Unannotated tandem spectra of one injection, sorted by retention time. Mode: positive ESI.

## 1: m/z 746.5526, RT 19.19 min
m/z = 177.1013 183.9645 265.1093 309.1808 339.3271 353.2986 397.2612 415.2866 441.3719 459.3902 463.2195 503.3397 518.4747 519.4319 529.3750 540.4697 547.3148 548.0879 561.6281 584.3036 587.8708 605.6149 643.2396 652.1667 661.2650 683.2623 686.2145 687.4229 688.5256 690.3510 710.5114 711.4338 714.3635 724.8588 728.2943 729.5494
abundance = 1.1 14.8 2.9 2.0 1.5 4.3 4.0 1.3 2.8 1.5 1.6 2.8 3.3 1.8 1.5 1.4 100.0 2.0 1.1 1.1 1.2 3.0 1.7 1.4 5.2 1.6 2.6 1.9 2.1 1.5 1.1 3.6 2.0 1.5 8.6 67.6

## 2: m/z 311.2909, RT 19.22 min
m/z = 83.1063 109.0213 123.0656 125.1413 127.0809 135.0751 137.1390 138.9852 149.1179 151.0775 153.1381 161.0418 163.1348 165.1002 167.1699 169.0612 177.1953 179.1902 191.0827 193.2475 197.2506 205.1980 207.1485 219.1786 222.9673 233.2377 237.1422 243.2148 249.2453 251.0697 255.0540 267.2600 275.2499 283.2191 293.1845 294.1005
abundance = 3.2 32.5 19.1 11.1 10.2 8.4 15.4 4.0 13.7 100.0 4.4 4.9 3.7 33.7 2.3 4.7 7.2 17.0 25.8 8.3 5.4 10.7 4.0 6.6 1.6 20.7 1.7 2.3 7.2 5.1 3.0 9.6 74.0 2.0 40.1 2.0

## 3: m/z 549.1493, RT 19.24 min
m/z = 116.9788 184.0231 207.9499 278.9677 355.2183 409.4369 413.9879 433.3377 443.3790 444.3061 461.3474 462.1465 463.2950 464.1038 473.4318 487.1101 489.1661 490.1053 491.1669 492.3552 493.2833 503.8123 504.6091 505.5378 506.3353 513.1496 517.4057 519.2059 519.8484 522.2390 528.0826 530.5031 531.5015 532.2752 538.2051 540.6350
abundance = 11.9 7.5 12.4 6.3 8.6 9.7 3.8 14.1 22.1 11.7 20.6 7.3 3.9 6.4 9.5 12.9 17.4 8.8 8.7 3.8 31.7 7.6 7.9 9.3 7.5 7.7 9.3 11.6 5.7 4.6 7.8 32.6 91.0 100.0 7.6 70.4

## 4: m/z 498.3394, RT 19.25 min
m/z = 104.1057 105.1089 106.1093 124.9978 160.0582 184.0707 185.0743 186.0749 199.1298 255.2281 260.1108 315.2759 337.0216 365.0155 480.3277 498.3390
abundance = 47.4 17.0 1.7 1.0 1.8 100.0 38.6 31.2 3.8 5.3 1.1 2.3 3.7 8.8 9.9 23.3

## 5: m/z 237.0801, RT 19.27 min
m/z = 105.0321 116.9665 117.0685 134.9767 152.9870 195.0333 227.9218 237.0804
abundance = 1.0 79.6 1.3 10.1 2.7 100.0 1.1 6.3

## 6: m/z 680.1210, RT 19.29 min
m/z = 104.1056 117.0085 133.0839 146.9794 172.9008 184.0701 275.3228 363.9123 459.2419 464.9502 523.4064 533.8692
abundance = 59.2 21.4 8.0 14.8 5.0 25.0 4.9 5.3 100.0 5.1 6.5 5.2

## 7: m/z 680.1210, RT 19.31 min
m/z = 345.1863 384.3373 441.3947 444.2173 477.3354 486.7658 491.1768 492.3690 496.2374 518.3237 524.1648 530.2772 531.2607 544.4608 558.3694 560.4073 568.0776 589.5340 595.2088 606.3616 619.4097 621.3598 623.1853 624.2960 627.4750 628.3402 635.5899 636.5001 638.1714 643.7358 645.0933 648.3135 657.9406 662.2980 663.0764 663.6852
abundance = 5.0 4.3 3.3 4.1 4.6 3.1 3.9 4.8 3.2 65.9 3.9 4.7 4.1 11.9 3.8 11.0 9.7 4.1 15.2 2.8 9.4 5.9 17.7 30.1 3.8 5.6 3.1 6.6 3.4 4.7 5.5 3.5 7.3 100.0 15.1 10.3

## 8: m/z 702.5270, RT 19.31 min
m/z = 104.1059 117.0891 131.0686 133.0842 175.0941 177.1097 199.1299 221.1349 304.9393 328.9533 329.9554 330.9565 339.2841 342.9570 348.9669 360.9639 386.9800 389.0294 390.0293 408.0396 446.0553 463.2046 503.3035 599.1954
abundance = 1.1 1.9 4.3 100.0 2.6 23.0 1.2 3.1 1.1 1.5 6.4 67.0 2.2 1.5 2.2 2.6 2.2 3.6 45.4 3.9 4.4 3.2 2.2 2.6

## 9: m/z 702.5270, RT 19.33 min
m/z = 177.1029 221.0641 265.1689 309.1602 353.3025 364.2683 390.0375 397.2210 415.2725 446.1763 459.3631 503.3264 566.3631 643.2482 644.4306 657.3943 667.5936 684.4651 685.5538
abundance = 2.1 1.9 1.3 1.5 1.2 1.2 10.6 1.1 1.8 2.4 2.1 100.0 1.1 8.8 2.0 1.4 1.3 3.7 27.6

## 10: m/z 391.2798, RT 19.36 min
m/z = 113.1182 123.0556 148.9816 166.9190 181.2157 192.9657 244.9748 255.1182 261.0727 269.2593 270.1804 272.2592 275.2923 279.1280 281.0161 289.0779 290.2621 299.3036 313.2912 319.1302 323.1795 329.2000 330.9065 333.2682 335.1096 337.2171 345.1768 346.9706 349.2167 350.2721 355.2880 361.0066 363.2337 364.1216 373.3170 374.2049
abundance = 32.7 3.8 84.5 14.6 4.6 10.6 15.7 5.4 50.4 5.3 5.5 7.1 7.3 100.0 4.4 7.4 5.1 5.0 7.2 9.7 3.7 8.0 7.6 5.7 5.6 4.8 6.2 5.3 10.9 11.2 9.3 46.4 16.5 3.4 69.8 3.7

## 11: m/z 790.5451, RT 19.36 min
m/z = 97.0997 104.1055 117.0893 133.0842 144.8151 177.1097 184.0706 221.1358 273.1754 275.0815 300.0659 392.9204 418.8364 491.2015 512.3625 519.0645 600.1826 605.5458 782.2083
abundance = 5.7 7.4 14.4 100.0 3.3 26.4 17.2 3.4 21.4 3.5 3.7 3.2 3.9 4.0 3.5 3.2 4.0 6.4 3.2

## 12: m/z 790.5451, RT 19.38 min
m/z = 177.1165 221.2409 271.3214 273.1298 309.1694 315.3569 353.2895 397.2024 441.2309 443.4612 459.2385 485.2466 518.4661 529.3257 591.4281 605.5385 667.5454 674.3528 685.6627 692.7758 703.4937 729.6946 744.4835 745.8708 755.6123 769.3860 772.6765 773.5487 774.3281
abundance = 1.2 3.0 4.3 3.3 1.7 4.6 3.4 1.7 2.0 1.5 1.0 1.3 3.1 1.2 9.6 14.2 1.0 1.2 2.4 1.6 1.7 4.8 1.8 1.0 2.0 1.1 5.3 100.0 3.2

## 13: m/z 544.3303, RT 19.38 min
m/z = 104.1057 146.9797 187.0938 283.2592 339.2846 361.2663 485.2570 544.3292
abundance = 3.9 54.5 1.3 1.8 25.3 3.6 100.0 36.2

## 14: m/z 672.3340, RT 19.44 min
m/z = 241.2876 243.1824 359.3723 415.4091 445.1513 459.3819 462.5438 469.2007 497.5340 504.5634 518.1707 536.3523 540.4583 550.4707 560.1496 569.1961 574.3136 584.4077 586.3051 608.3917 612.3741 613.4657 614.5402 616.4249 617.2717 619.2872 630.3768 634.8293 636.3589 641.5634 643.3340 644.6672 653.6945 654.4809 655.3511 658.3218
abundance = 5.2 4.4 5.2 7.2 4.4 4.5 7.5 7.9 8.2 6.5 4.2 6.8 16.9 5.5 7.9 9.1 9.5 5.9 8.9 5.5 19.4 22.1 5.1 9.2 100.0 7.4 11.3 13.4 16.0 12.4 6.5 6.2 10.8 39.5 26.2 10.6

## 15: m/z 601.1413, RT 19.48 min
m/z = 173.1567 231.1052 235.2162 257.1659 262.0695 283.1085 301.1355 339.1922 344.0854 362.1238 371.2695 372.1873 373.0918 375.1642 401.4269 415.2028 426.4272 428.4112 430.3904 440.4173 455.4740 495.4070 513.4311 517.8248 528.9225 530.8728 542.4290 544.5217 545.3179 556.4138 557.2057 578.3898 582.6307 583.5258 584.4897 591.1069
abundance = 11.0 3.7 4.5 5.6 63.9 3.7 4.2 4.7 13.2 20.8 8.5 14.9 5.6 10.8 4.3 49.0 5.8 3.7 4.1 5.1 8.3 9.2 9.3 3.9 13.8 4.3 21.9 5.0 17.1 6.8 4.4 7.4 23.2 100.0 5.7 4.6

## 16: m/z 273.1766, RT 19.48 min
m/z = 116.9665 212.9530 241.0600 254.9999 255.1704 273.1768
abundance = 4.9 0.5 0.7 0.8 0.6 100.0

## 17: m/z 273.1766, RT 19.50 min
m/z = 95.8997 133.0890 135.1050 162.1767 213.2069 215.0605 231.1932 245.1182 255.2943
abundance = 11.3 5.2 11.4 11.2 11.5 14.6 32.8 4.5 100.0

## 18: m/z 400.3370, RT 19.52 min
m/z = 85.1105 213.1940 218.1088 239.2604 300.2102 311.3361 322.3094 341.2303 382.3109 383.1555
abundance = 3.8 1.5 1.2 10.4 5.8 6.9 1.1 100.0 4.2 1.1

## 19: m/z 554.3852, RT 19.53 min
m/z = 95.0843 97.1000 100.1109 104.1056 111.1154 117.0893 120.9643 124.9981 131.0685 133.0840 140.1020 164.0061 175.0981 177.1094 181.0234 184.0704 195.1211 239.1433 267.1581 275.7861 283.1728 285.1692 299.2899 301.8428 314.1314 326.1981 327.1952 360.3342 391.2793 413.2599 465.2301 470.7755 495.2831 511.2424 529.4374
abundance = 1.9 9.1 2.6 35.9 4.2 6.7 6.7 7.8 5.0 100.0 2.1 7.8 1.7 26.0 3.4 18.5 3.0 3.9 4.0 1.8 3.4 4.4 2.3 2.1 10.0 3.9 7.3 2.3 7.0 10.7 4.0 2.1 2.7 3.5 2.0

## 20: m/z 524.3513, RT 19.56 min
m/z = 104.1056 184.0706 185.0742 186.0748 273.1755 274.1806 506.3448
abundance = 1.5 100.0 16.0 10.4 1.2 1.0 1.4

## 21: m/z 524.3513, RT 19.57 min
m/z = 124.9131 183.9521 184.9609 185.9625 273.1537 274.1745 339.2564 464.4603 466.2956 478.3255 504.3050 506.3289 507.4214 515.8845
abundance = 1.2 100.0 19.6 11.6 1.8 3.5 4.6 1.0 2.5 1.3 2.8 73.2 5.2 1.1

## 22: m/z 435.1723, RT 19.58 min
m/z = 98.9830 165.0288 183.0392 189.1612 207.1717 207.9728 208.9505 208.9809 210.9472 212.9442 222.9734 223.9751 224.9758 228.9992 322.9116 379.1019 415.1461 417.1607 431.1406 432.1553 433.1558 435.1717
abundance = 26.6 2.0 10.3 1.2 3.7 3.3 3.5 3.0 10.9 3.3 1.7 12.2 100.0 16.9 2.2 3.0 2.3 1.3 5.2 1.9 25.2 91.4

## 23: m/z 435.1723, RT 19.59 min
m/z = 165.0699 178.1659 183.0750 207.1656 208.1564 208.9329 210.8736 212.9703 228.9607 263.2159 297.2599 314.1553 319.9549 320.9283 322.0286 322.9222 323.9368 324.8996 331.2223 347.2660 375.2015 377.2393 379.0362 379.9136 380.7605 391.2617 393.2323 399.2829 403.2710 415.2450 416.3748 417.2748 418.3674 426.4097 431.2105 433.2372
abundance = 4.0 1.5 8.1 2.7 4.8 3.6 9.9 2.9 65.5 1.7 1.8 1.6 1.5 30.9 1.4 100.0 11.9 31.4 1.5 1.4 4.7 1.9 49.8 2.2 2.9 3.2 1.6 3.1 1.7 6.0 3.7 25.9 4.7 1.7 3.3 34.5

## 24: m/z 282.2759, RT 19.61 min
m/z = 81.0318 95.0854 126.1585 127.1303 135.0899 144.0237 156.1081 168.1075 184.2032 207.1660 208.1436 213.0113 222.0825 223.1591 226.2085 239.0556 240.1590 247.2590 252.2493 264.2732 265.1767 267.1242
abundance = 2.1 5.2 8.9 3.7 4.2 4.2 7.2 3.3 10.4 7.9 4.6 2.9 16.3 12.1 7.8 6.9 5.0 42.1 100.0 63.8 60.2 4.9

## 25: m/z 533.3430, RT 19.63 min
m/z = 193.0758 217.8749 304.9256 309.2899 313.1020 319.1809 327.2426 335.2507 378.1134 383.2284 391.2977 392.2952 393.2749 399.2631 401.1777 413.2646 429.4028 431.3475 432.3080 459.4154 472.6603 473.3416 474.3565 475.3153 477.2713 487.3327 488.2946 489.6734 497.2451 498.2951 502.2932 506.2677 515.3409 516.3765 524.3541 525.2565
abundance = 23.4 5.3 13.2 6.5 45.4 6.4 6.8 6.6 5.3 8.6 12.9 84.0 4.5 7.4 7.4 62.6 5.9 10.7 29.4 5.7 5.9 24.1 25.9 21.2 5.7 25.1 100.0 8.4 12.7 6.5 5.9 6.6 65.9 45.4 15.6 5.1

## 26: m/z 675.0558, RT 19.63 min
m/z = 90.0480 95.0843 97.0539 104.1057 109.1436 147.1140 184.0704 198.9887 200.9861 203.0524 208.2002 265.0064 277.0159 277.8878 283.0146 331.0817 332.0879 333.0777 335.0959 351.0910 387.1465 388.1488 389.1405 393.3315 451.0258 505.0869 506.0892 507.0838 522.8710 561.1412 562.1525 563.1458 618.2133 619.2052 675.0591
abundance = 4.3 6.5 4.6 20.4 4.2 8.7 77.4 17.8 21.4 5.9 4.0 5.2 9.3 4.9 78.5 19.7 15.5 46.4 6.3 5.3 14.2 11.1 19.7 24.9 8.9 6.9 18.9 51.8 4.8 13.5 57.4 100.0 7.0 16.7 14.8

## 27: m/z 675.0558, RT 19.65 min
m/z = 184.0960 282.9133 446.4456 562.2875 563.3237 612.7322 614.7621 618.1886 619.2283 630.6750 631.3532 643.0504 654.0035 657.0410 658.0622
abundance = 1.9 4.3 1.4 1.5 1.4 1.4 3.2 22.1 19.7 1.1 1.1 3.2 1.2 100.0 2.1

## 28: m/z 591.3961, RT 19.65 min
m/z = 99.1072 103.9179 105.9851 109.0995 121.0989 126.0835 128.9945 133.0844 154.1478 155.0089 165.0874 177.1105 184.0718 218.7985 291.2247 292.2341 322.1438 351.1307 367.3156 427.6591 465.2291 471.1846 495.0438 505.2217 549.2603
abundance = 2.3 1.8 1.9 3.5 3.5 1.9 1.9 9.1 1.8 4.5 3.5 2.2 3.3 2.0 2.7 3.7 1.9 100.0 5.3 2.0 2.8 12.0 2.0 9.5 2.3

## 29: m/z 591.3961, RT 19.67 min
m/z = 253.2622 303.2396 309.0584 334.9019 351.0763 363.1288 367.4077 413.2189 428.2649 442.3309 464.2956 471.2213 472.1769 495.3195 497.4391 499.4780 501.9119 505.2577 506.2708 515.4309 528.5542 529.3845 530.5132 531.2864 532.3267 533.3428 544.5830 547.3223 548.1343 550.3152 555.0696 560.2138 572.6899 573.4777 574.4146 575.3560
abundance = 3.1 2.8 2.2 2.4 3.1 5.3 10.0 2.0 4.0 5.4 2.4 69.2 17.5 2.5 2.1 2.1 3.5 4.9 2.8 4.1 2.2 6.5 2.0 4.8 5.9 100.0 3.9 2.7 3.6 2.7 4.1 3.4 4.2 32.8 57.5 2.4

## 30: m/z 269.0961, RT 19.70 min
m/z = 81.0988 111.0889 123.1253 135.0257 135.9823 139.1274 141.0948 149.1669 165.1917 169.0169 179.1639 180.1800 181.2126 183.2313 185.7911 189.1189 191.2356 193.1677 195.1422 196.8466 198.1341 205.2205 209.0926 212.1848 213.0651 219.1865 226.1368 227.1587 233.2146 234.1244 237.2626 241.1688 250.1927 251.1486 252.1611
abundance = 1.2 1.9 2.4 3.2 1.4 1.5 5.9 1.7 3.1 2.6 2.2 1.4 3.3 3.3 2.9 1.8 1.3 1.9 2.2 1.2 1.2 6.4 4.7 1.3 3.5 4.8 1.8 3.7 23.7 1.0 22.9 6.9 8.0 100.0 4.8

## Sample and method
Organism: Homo sapiens
Acquired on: LTQ Orbitrap Velos
Study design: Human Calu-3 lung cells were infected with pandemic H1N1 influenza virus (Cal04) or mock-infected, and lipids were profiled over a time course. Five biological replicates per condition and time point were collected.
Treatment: mock infection
Extract: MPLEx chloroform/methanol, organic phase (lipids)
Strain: Calu-3
Material: cultured lung cells, lipid extract
Method: lipidomics LC-MS/MS, positive mode, C18 column, LTQ Orbitrap Velos
Time: 24 h
Title: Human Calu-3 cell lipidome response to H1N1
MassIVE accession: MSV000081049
